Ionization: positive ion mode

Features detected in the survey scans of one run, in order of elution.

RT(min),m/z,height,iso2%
10.32,361.326,1.0e1,-
10.34,110.021,3.8e1,-
10.34,337.246,2.2e1,-
10.34,660.378,1.9e1,-
10.34,368.156,1.8e1,-
10.35,261.231,2.0e1,-
10.35,130.012,1.9e1,-
10.36,100.509,3.3e1,-
10.36,360.321,3.0e1,-
10.36,366.149,1.7e1,-
10.37,186.965,4.7e1,-
10.37,135.123,1.7e1,-
10.37,159.974,1.3e1,-
10.38,381.267,1.6e1,-
10.38,731.294,2.4e1,-
10.38,700.380,1.7e1,-
10.38,677.381,1.5e1,-
10.39,143.966,1.9e1,-
10.41,519.343,2.4e1,-
10.41,515.321,1.4e1,-
10.41,337.252,1.3e1,-
10.41,171.995,1.0e1,-
10.41,733.295,9.5e0,-
10.42,154.993,2.4e1,-
10.43,354.285,3.5e1,-
10.43,241.887,1.3e1,-
10.43,101.074,1.0e1,-
10.44,404.335,1.9e1,-
10.44,165.992,1.1e1,-
10.44,261.233,2.4e1,-
10.44,159.972,1.4e1,-
10.46,169.987,1.6e1,-
10.47,404.342,2.5e1,-
10.47,368.152,2.3e1,-
10.47,390.332,1.8e1,-
10.47,498.318,1.3e1,-
10.48,111.987,1.9e1,-
10.49,515.330,1.4e1,-
10.49,261.225,2.8e1,-
10.49,336.274,1.0e1,-
10.50,659.373,4.9e1,14
10.50,367.152,4.5e1,-
10.50,704.341,1.0e1,-
10.51,154.990,1.5e1,-
10.52,497.319,5.4e1,-
10.52,335.265,4.3e1,-
10.52,701.346,1.8e1,-
10.53,492.277,1.4e1,-
10.54,243.888,1.1e1,-
10.55,158.007,2.3e1,-
10.55,477.295,1.8e1,-
10.55,141.001,1.1e1,-
10.56,112.520,1.1e1,-
10.58,115.968,2.3e1,-
10.59,184.986,1.9e1,-
10.59,145.932,1.0e1,-
10.60,130.012,1.3e1,-
10.60,700.369,1.5e1,-
10.60,182.989,1.4e1,-
10.63,184.992,2.2e1,-
10.65,141.966,4.0e1,-
10.65,186.961,3.6e1,-
10.65,241.895,1.6e1,-
10.65,117.967,1.0e1,-
10.66,112.965,1.8e1,-
10.66,111.988,1.6e1,-
10.66,115.967,2.9e1,-
10.67,335.267,2.0e1,-
10.67,497.329,9.1e0,-
10.68,261.228,1.5e1,-
10.69,112.522,1.1e1,-
10.70,101.073,1.1e1,-
10.71,476.289,3.5e1,-
10.71,158.010,2.3e1,-
10.72,130.016,1.2e1,-
10.72,169.985,1.1e1,-
10.74,694.416,4.1e1,-
10.75,186.966,3.7e1,-
10.75,730.303,3.4e1,-
10.76,141.000,1.1e1,-
10.76,694.407,5.3e1,-
10.76,699.371,4.1e1,-
10.76,110.021,3.1e1,-
10.76,111.986,1.8e1,-
10.77,335.265,2.0e1,-
10.77,143.965,1.8e1,-
10.77,701.351,1.1e1,-
10.78,730.291,3.6e1,-
10.78,261.228,2.3e1,-
10.78,112.520,2.0e1,-
10.79,367.149,1.6e1,-
10.79,101.074,1.2e1,-
10.82,111.522,2.5e1,-
10.84,476.282,4.2e1,-
10.85,130.009,1.2e1,-
10.86,158.008,2.5e1,-
10.86,278.236,1.2e1,-
10.86,100.013,1.2e1,-
10.87,171.995,1.2e1,-
10.87,139.027,9.1e0,-
